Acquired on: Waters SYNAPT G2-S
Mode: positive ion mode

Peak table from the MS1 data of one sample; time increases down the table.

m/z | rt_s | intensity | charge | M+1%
177.955 | 795 | 1.5e2 | - | -
220.906 | 795 | 1.4e2 | - | -
142.962 | 795 | 1.3e2 | - | -
318.054 | 795 | 1.2e2 | - | -
146.961 | 795 | 9.4e1 | - | -
290.890 | 795 | 9.1e1 | - | -
233.186 | 795 | 7.9e1 | - | -
257.249 | 796 | 2.0e2 | - | -
131.084 | 796 | 1.7e2 | - | -
114.091 | 796 | 1.4e2 | - | -
150.992 | 796 | 1.2e2 | - | -
191.084 | 797 | 1.4e2 | - | -
263.874 | 797 | 1.3e2 | - | -
228.895 | 797 | 1.3e2 | - | -
208.912 | 797 | 1.2e2 | - | -
135.956 | 797 | 1.2e2 | - | -
231.899 | 797 | 1.1e2 | - | -
275.889 | 797 | 1.0e2 | - | -
266.905 | 797 | 1.0e2 | - | -
459.812 | 797 | 1.0e2 | - | -
158.927 | 797 | 7.4e1 | - | -
266.133 | 798 | 1.6e2 | - | -
241.883 | 798 | 1.5e2 | - | -
189.945 | 798 | 1.2e2 | - | -
212.935 | 798 | 1.1e2 | - | -
250.918 | 798 | 1.1e2 | - | -
218.936 | 798 | 1.1e2 | - | -
242.887 | 798 | 9.7e1 | - | -
221.936 | 798 | 9.5e1 | - | -
227.962 | 798 | 8.7e1 | - | -
198.918 | 798 | 8.5e1 | - | -
248.899 | 799 | 2.0e2 | - | -
208.955 | 799 | 1.4e2 | - | -
212.921 | 799 | 1.3e2 | - | -
240.888 | 799 | 1.2e2 | - | -
198.910 | 799 | 1.0e2 | - | -
192.961 | 800 | 1.6e2 | - | -
194.939 | 800 | 1.4e2 | - | -
258.951 | 800 | 1.1e2 | - | -
111.024 | 800 | 1.0e2 | - | -
136.921 | 800 | 1.0e2 | - | -
244.866 | 800 | 9.9e1 | - | -
273.878 | 800 | 9.2e1 | - | -
130.965 | 800 | 8.5e1 | - | -
282.050 | 801 | 2.2e2 | - | -
293.108 | 801 | 2.0e2 | - | -
297.081 | 801 | 1.8e2 | - | -
257.876 | 801 | 1.8e2 | - | -
203.940 | 801 | 1.1e2 | - | -
259.962 | 801 | 9.1e1 | - | -
234.933 | 802 | 1.4e2 | - | -
144.958 | 802 | 1.2e2 | - | -
258.886 | 802 | 1.2e2 | - | -
152.904 | 802 | 1.0e2 | - | -
199.996 | 802 | 8.3e1 | - | -
235.170 | 802 | 7.6e1 | - | -
100.957 | 804 | 1.9e2 | - | -
206.917 | 804 | 1.8e2 | - | -
154.981 | 804 | 1.4e2 | - | -
114.966 | 804 | 1.2e2 | - | -
190.872 | 804 | 1.2e2 | - | -
278.834 | 804 | 1.1e2 | - | -
256.888 | 804 | 1.1e2 | - | -
195.930 | 804 | 1.1e2 | - | -
236.947 | 804 | 1.0e2 | - | -
104.963 | 804 | 9.0e1 | - | -
159.013 | 804 | 8.3e1 | - | -
209.928 | 805 | 1.7e2 | - | -
192.943 | 805 | 1.6e2 | - | -
172.953 | 805 | 1.6e2 | - | -
318.050 | 805 | 1.6e2 | - | -
184.993 | 805 | 1.3e2 | - | -
206.923 | 805 | 1.1e2 | - | -
102.948 | 805 | 1.1e2 | - | -
172.943 | 805 | 9.5e1 | - | -
135.943 | 805 | 8.8e1 | - | -
142.984 | 805 | 8.6e1 | - | -
157.975 | 805 | 8.4e1 | - | -
316.867 | 805 | 8.2e1 | - | -
211.938 | 806 | 1.6e2 | - | -
266.136 | 806 | 1.3e2 | - | -
194.909 | 806 | 1.2e2 | - | -
116.931 | 806 | 1.1e2 | - | -
148.976 | 806 | 9.7e1 | - | -
200.200 | 806 | 9.5e1 | - | -
154.976 | 806 | 9.0e1 | - | -
179.915 | 806 | 8.4e1 | - | -
255.208 | 806 | 7.7e1 | - | -
117.070 | 807 | 1.1e2 | - | -
220.112 | 807 | 9.4e1 | - | -
183.911 | 808 | 1.2e2 | - | -
174.933 | 808 | 9.5e1 | - | -
175.971 | 808 | 9.0e1 | - | -
258.863 | 808 | 8.1e1 | - | -
414.270 | 809 | 2.0e2 | - | -
272.929 | 809 | 1.6e2 | - | -
224.926 | 809 | 1.4e2 | - | -
254.864 | 809 | 1.3e2 | - | -
259.879 | 809 | 1.1e2 | - | -
191.919 | 809 | 1.0e2 | - | -
270.888 | 809 | 8.1e1 | - | -
185.969 | 809 | 8.0e1 | - | -
254.887 | 809 | 7.5e1 | - | -
149.918 | 810 | 1.4e2 | - | -
309.203 | 810 | 1.4e2 | - | -
296.845 | 810 | 1.4e2 | - | -
274.891 | 810 | 1.2e2 | - | -
208.912 | 810 | 1.0e2 | - | -
140.952 | 810 | 8.4e1 | - | -
379.019 | 810 | 8.2e1 | - | -
188.936 | 810 | 8.2e1 | - | -
102.970 | 811 | 1.6e2 | - | -
220.935 | 811 | 1.6e2 | - | -
195.923 | 811 | 1.5e2 | - | -
278.836 | 811 | 1.5e2 | - | -
300.873 | 811 | 1.4e2 | - | -
226.924 | 811 | 1.4e2 | - | -
154.984 | 811 | 1.2e2 | - | -
220.907 | 811 | 1.1e2 | - | -
210.951 | 811 | 1.0e2 | - | -
258.151 | 811 | 8.2e1 | - | -
301.863 | 811 | 7.9e1 | - | -
391.284 | 812 | 2.3e2 | - | -
299.060 | 812 | 1.8e2 | - | -
136.990 | 812 | 1.7e2 | - | -
235.168 | 812 | 1.4e2 | - | -
130.032 | 812 | 1.3e2 | - | -
114.949 | 812 | 1.1e2 | - | -
153.068 | 812 | 9.8e1 | - | -
177.956 | 812 | 9.7e1 | - | -
150.970 | 812 | 7.9e1 | - | -
184.930 | 813 | 1.6e2 | - | -
195.913 | 813 | 1.3e2 | - | -
192.913 | 813 | 1.2e2 | - | -
221.934 | 813 | 1.1e2 | - | -
210.936 | 815 | 2.0e2 | - | -
274.880 | 815 | 1.6e2 | - | -
264.873 | 815 | 1.6e2 | - | -
139.963 | 815 | 1.5e2 | - | -
258.892 | 815 | 1.4e2 | - | -
230.956 | 815 | 1.2e2 | - | -
236.878 | 815 | 1.2e2 | - | -
244.868 | 815 | 1.0e2 | - | -
152.905 | 815 | 7.8e1 | - | -
260.901 | 816 | 8.6e1 | - | -
214.917 | 817 | 2.2e2 | - | -
266.136 | 817 | 1.8e2 | - | -
183.095 | 817 | 1.8e2 | - | -
203.003 | 817 | 1.7e2 | - | -
177.912 | 817 | 1.6e2 | - | -
250.959 | 817 | 1.6e2 | - | -
211.917 | 817 | 9.4e1 | - | -
187.002 | 817 | 8.4e1 | - | -
299.293 | 818 | 2.3e2 | - | -
203.016 | 818 | 1.3e2 | - | -
147.080 | 818 | 1.1e2 | - | -
180.976 | 818 | 1.1e2 | - | -
142.964 | 819 | 1.2e2 | - | -
190.964 | 819 | 8.8e1 | - | -
228.875 | 819 | 8.0e1 | - | -
194.939 | 820 | 2.0e2 | - | -
205.933 | 820 | 1.5e2 | - | -
184.885 | 820 | 1.2e2 | - | -
158.002 | 820 | 7.8e1 | - | -
130.158 | 820 | 7.6e1 | - | -
280.872 | 821 | 1.9e2 | - | -
179.991 | 821 | 1.7e2 | - | -
111.024 | 821 | 1.6e2 | - | -
237.947 | 821 | 1.1e2 | - | -
286.891 | 821 | 1.0e2 | - | -
159.946 | 822 | 1.5e2 | - | -
263.874 | 822 | 1.5e2 | - | -
212.918 | 822 | 1.3e2 | - | -
208.956 | 822 | 1.3e2 | - | -
278.858 | 822 | 1.1e2 | - | -
144.959 | 822 | 1.0e2 | - | -
231.898 | 822 | 9.3e1 | - | -
145.990 | 822 | 9.1e1 | - | -
268.924 | 822 | 8.9e1 | - | -
273.878 | 822 | 8.9e1 | - | -
163.112 | 823 | 1.5e2 | - | -
159.013 | 823 | 1.0e2 | - | -
192.940 | 824 | 2.2e2 | - | -
246.904 | 824 | 1.7e2 | - | -
391.280 | 824 | 1.4e2 | - | -
290.889 | 824 | 1.1e2 | - | -
259.893 | 824 | 1.1e2 | - | -
136.953 | 824 | 9.4e1 | - | -
181.934 | 824 | 7.9e1 | - | -
254.868 | 825 | 2.0e2 | - | -
172.986 | 825 | 1.8e2 | - | -
193.940 | 825 | 1.6e2 | - | -
170.925 | 825 | 1.6e2 | - | -
240.888 | 825 | 1.3e2 | - | -
220.937 | 825 | 1.1e2 | - | -
232.909 | 825 | 9.3e1 | - | -
215.931 | 825 | 8.7e1 | - | -
261.863 | 825 | 7.7e1 | - | -
191.085 | 826 | 1.8e2 | - | -
318.870 | 826 | 1.5e2 | - | -
